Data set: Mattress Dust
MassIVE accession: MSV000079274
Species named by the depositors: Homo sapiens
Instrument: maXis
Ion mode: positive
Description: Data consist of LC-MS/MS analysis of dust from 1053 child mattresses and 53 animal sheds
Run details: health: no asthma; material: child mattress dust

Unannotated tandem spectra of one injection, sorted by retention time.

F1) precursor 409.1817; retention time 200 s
m/z (Th);Relative
233.0645;49
409.1827;1000

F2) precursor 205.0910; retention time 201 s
m/z (Th);Relative
98.9730;77
100.9905;480
104.0300;122
112.9933;67
113.0362;63
115.0075;81
117.0382;84
119.0018;106
124.9892;143
126.0438;194
135.0462;55
139.0509;588
143.0003;110
145.0174;1000
146.0212;92
147.0089;64
148.0540;65
161.0102;148
161.0644;694
163.0271;611
171.0290;89
181.0400;82
183.0772;218
187.0262;181
189.0431;824
190.0449;77
203.0623;82
205.0898;257

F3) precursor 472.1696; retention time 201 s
m/z (Th);Relative
145.0165;65
163.0273;48
189.0436;197
190.0444;22
207.0177;38
207.0534;159
215.0608;37
233.0685;354
234.0721;38
251.0392;35
251.0793;181
252.0839;30
259.0843;112
277.0952;350
278.0986;39
295.1021;24
303.1104;104
321.1222;195
322.1251;25
339.0936;62
365.1487;270
366.1490;35
409.1746;1000
410.1762;242
411.1769;60
425.1442;25
427.1464;103
429.1409;50

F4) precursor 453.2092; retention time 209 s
m/z (Th);Relative
451.2148;32
453.2077;1000

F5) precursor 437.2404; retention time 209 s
m/z (Th);Relative
227.1042;8
437.2400;1000

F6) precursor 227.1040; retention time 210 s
m/z (Th);Relative
100.9912;507
104.0296;60
112.9911;67
115.0074;68
117.0378;71
124.9914;111
126.0442;150
139.0520;362
143.0018;68
145.0175;1000
146.0206;99
152.0588;89
159.0372;50
160.0565;72
161.0641;665
163.0282;543
163.0652;50
167.0217;48
181.0392;87
183.0778;445
184.0775;55
187.0272;113
189.0426;936
190.0475;54
205.0901;315
207.0538;535
225.0636;99
227.1030;174

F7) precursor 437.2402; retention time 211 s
m/z (Th);Relative
227.1052;7
437.2396;1000

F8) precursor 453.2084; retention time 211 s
m/z (Th);Relative
451.2158;75
453.2094;1000

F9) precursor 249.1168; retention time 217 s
m/z (Th);Relative
95.0245;76
100.9908;347
104.0299;62
117.0390;65
119.0025;131
124.9908;70
126.0439;99
139.0508;325
143.0016;74
145.0176;1000
146.0198;71
152.0587;151
161.0634;436
163.0277;540
174.0737;159
181.0372;111
183.0776;512
189.0435;732
190.0454;141
205.0908;335
207.0545;628
215.0596;72
225.0647;78
227.1027;426
231.0587;86
233.0688;872
234.0747;98
249.1166;397

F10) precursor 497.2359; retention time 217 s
m/z (Th);Relative
233.0716;17
497.2366;1000

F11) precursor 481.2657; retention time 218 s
m/z (Th);Relative
249.1172;15
481.2660;1000

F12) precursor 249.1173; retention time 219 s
m/z (Th);Relative
100.9913;432
126.0439;60
130.0464;78
139.0508;270
143.0018;68
145.0169;1000
146.0217;62
152.0593;161
159.0352;80
161.0636;417
163.0277;601
174.0712;182
181.0354;76
183.0777;252
187.0265;68
189.0427;913
190.0479;131
193.0642;55
196.0844;166
205.0909;316
207.0530;654
208.0556;84
215.0577;57
227.1032;390
228.1085;59
233.0686;833
234.0735;78
249.1170;427

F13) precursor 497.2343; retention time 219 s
m/z (Th);Relative
495.2356;28
497.2354;1000

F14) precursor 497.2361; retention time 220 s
m/z (Th);Relative
437.2393;85
495.2404;433
497.2363;1000

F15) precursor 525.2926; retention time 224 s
m/z (Th);Relative
271.1287;6
525.2930;1000

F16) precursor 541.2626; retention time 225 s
m/z (Th);Relative
541.2621;1000

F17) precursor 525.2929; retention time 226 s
m/z (Th);Relative
525.2926;1000

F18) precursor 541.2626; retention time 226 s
m/z (Th);Relative
539.2647;37
541.2621;1000

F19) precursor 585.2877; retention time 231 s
m/z (Th);Relative
585.2883;1000

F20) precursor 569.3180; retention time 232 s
m/z (Th);Relative
569.3182;1000

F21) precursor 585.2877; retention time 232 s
m/z (Th);Relative
583.2882;33
585.2875;1000

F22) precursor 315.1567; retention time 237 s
m/z (Th);Relative
100.9921;104
139.0503;127
145.0169;233
152.0595;95
161.0639;165
163.0263;255
174.0714;212
183.0763;180
189.0436;499
190.0499;60
196.0852;216
207.0523;344
215.0569;105
218.0995;115
225.0647;63
227.1054;60
233.0690;621
234.0724;82
240.1149;94
249.1169;85
251.0793;260
259.0846;78
262.1276;119
271.1291;147
277.0960;387
293.1416;411
303.1123;71
315.1562;1000

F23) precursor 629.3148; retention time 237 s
m/z (Th);Relative
629.3146;1000

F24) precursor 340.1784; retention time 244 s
m/z (Th);Relative
161.0644;697
338.1776;1000
340.1781;576

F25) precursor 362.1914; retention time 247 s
m/z (Th);Relative
97.1004;45
107.0881;29
111.0427;45
125.0971;127
133.0871;44
134.0882;27
136.1112;40
171.1032;82
172.1052;57
177.1121;66
189.0426;49
189.1105;57
199.0903;44
210.1476;222
221.1376;27
228.1585;1000
229.1615;90
233.0673;35
277.0920;38
315.6571;40
319.2059;29
359.6836;65
360.1848;35
362.1904;532

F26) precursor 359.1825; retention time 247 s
m/z (Th);Relative
133.0853;136
145.0164;173
152.0608;76
161.0618;65
163.0273;134
174.0734;62
177.1151;87
183.0779;62
189.0433;161
196.0837;74
205.0880;64
207.0538;154
216.1217;61
218.0962;91
227.1062;95
233.0686;204
240.1101;125
251.0800;98
259.0792;66
262.1259;84
277.0942;166
315.1557;58
321.1253;66
337.1674;171
337.6736;115
359.1832;1000

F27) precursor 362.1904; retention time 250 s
m/z (Th);Relative
171.1046;194
189.0405;188
189.1089;133
210.1492;141
228.1583;1000
229.1599;308
232.0765;148
362.1897;473

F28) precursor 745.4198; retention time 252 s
m/z (Th);Relative
133.0834;15
745.4202;1000

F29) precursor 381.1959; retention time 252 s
m/z (Th);Relative
89.0577;92
133.0847;237
144.0762;153
145.0174;108
174.0705;100
177.1103;201
183.0772;171
189.0418;124
196.0859;149
207.0567;99
218.1016;238
233.0706;498
249.1170;147
251.0782;136
259.0834;113
262.1283;121
277.0974;200
287.1474;98
321.1173;129
359.1812;310
365.1541;96
381.1973;1000

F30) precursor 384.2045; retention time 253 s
m/z (Th);Relative
382.1935;132
384.2030;1000

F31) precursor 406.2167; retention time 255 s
m/z (Th);Relative
133.0847;49
177.1121;81
403.2157;49
403.7125;103
404.2197;42
406.2170;1000

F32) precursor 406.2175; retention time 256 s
m/z (Th);Relative
133.0868;91
168.0786;57
177.1120;52
403.2038;56
403.7132;122
404.2161;81
406.2173;1000

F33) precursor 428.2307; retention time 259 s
m/z (Th);Relative
133.0871;43
166.0894;44
177.1118;40
425.2207;82
426.2274;42
428.2295;1000

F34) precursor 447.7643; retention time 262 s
m/z (Th);Relative
133.0865;1000
144.0755;523
145.0167;473
177.1130;777
233.0715;686
262.1259;382
425.2215;925

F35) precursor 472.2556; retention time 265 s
m/z (Th);Relative
133.0866;58
144.0776;70
177.1121;62
469.2469;56
469.7530;98
470.2439;48
472.2548;1000

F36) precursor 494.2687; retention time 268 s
m/z (Th);Relative
133.0850;38
144.0749;35
177.1128;47
221.1368;41
349.1799;25
491.2574;46
494.2691;1000

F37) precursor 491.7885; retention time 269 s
m/z (Th);Relative
133.0862;1000
144.0749;778
166.0842;429
177.1152;728
218.0988;445
221.1382;469
233.0706;439
277.0974;422

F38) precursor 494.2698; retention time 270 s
m/z (Th);Relative
133.0842;58
144.0766;39
177.1126;107
221.1382;36
491.7701;43
494.2704;1000

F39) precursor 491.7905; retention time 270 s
m/z (Th);Relative
133.0875;1000
144.0764;504
177.1110;885
221.1395;411

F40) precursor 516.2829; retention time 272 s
m/z (Th);Relative
133.0854;67
144.0748;52
177.1118;49
221.1417;24
240.1122;36
513.2698;61
513.7788;56
514.2752;52
516.2818;1000

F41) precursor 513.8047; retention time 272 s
m/z (Th);Relative
133.0878;618
144.0765;614
166.0897;376
177.1118;1000
188.1030;337
221.1399;479

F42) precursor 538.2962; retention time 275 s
m/z (Th);Relative
133.0848;56
144.0742;47
166.0852;28
177.1130;76
481.2544;36
535.2845;51
535.7946;55
536.2896;36
538.2974;1000

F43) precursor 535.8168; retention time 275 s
m/z (Th);Relative
133.0859;660
144.0783;385
166.0873;570
177.1131;1000
188.1011;521
221.1393;385

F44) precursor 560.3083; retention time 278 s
m/z (Th);Relative
133.0863;101
144.0767;98
166.0888;89
177.1144;96
557.8040;85
558.3060;60
560.3078;1000

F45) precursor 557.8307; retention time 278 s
m/z (Th);Relative
133.0875;972
144.0764;422
166.0855;362
177.1108;1000
188.1046;491
221.1352;428

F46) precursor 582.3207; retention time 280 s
m/z (Th);Relative
133.0858;76
144.0782;105
166.0906;55
177.1120;104
221.1368;54
579.3154;40
579.8094;80
580.3123;38
582.3222;1000

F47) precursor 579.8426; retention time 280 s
m/z (Th);Relative
124.0800;365
133.0865;656
144.0745;943
166.0937;480
177.1134;1000
221.1344;381

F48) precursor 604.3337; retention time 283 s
m/z (Th);Relative
133.0855;107
144.0760;68
177.1128;70
188.1043;75
601.3081;53
601.8337;48
604.3351;1000

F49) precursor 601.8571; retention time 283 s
m/z (Th);Relative
124.0803;540
133.0857;996
144.0777;856
166.0893;1000
177.1128;960

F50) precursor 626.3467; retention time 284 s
m/z (Th);Relative
133.0873;69
144.0759;102
166.0910;54
177.1125;43
221.1388;44
623.8209;54
624.3409;46
626.3474;1000

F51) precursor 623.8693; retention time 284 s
m/z (Th);Relative
133.0875;1000
144.0761;361
166.0889;454
177.1136;523
188.1017;255
221.1348;241
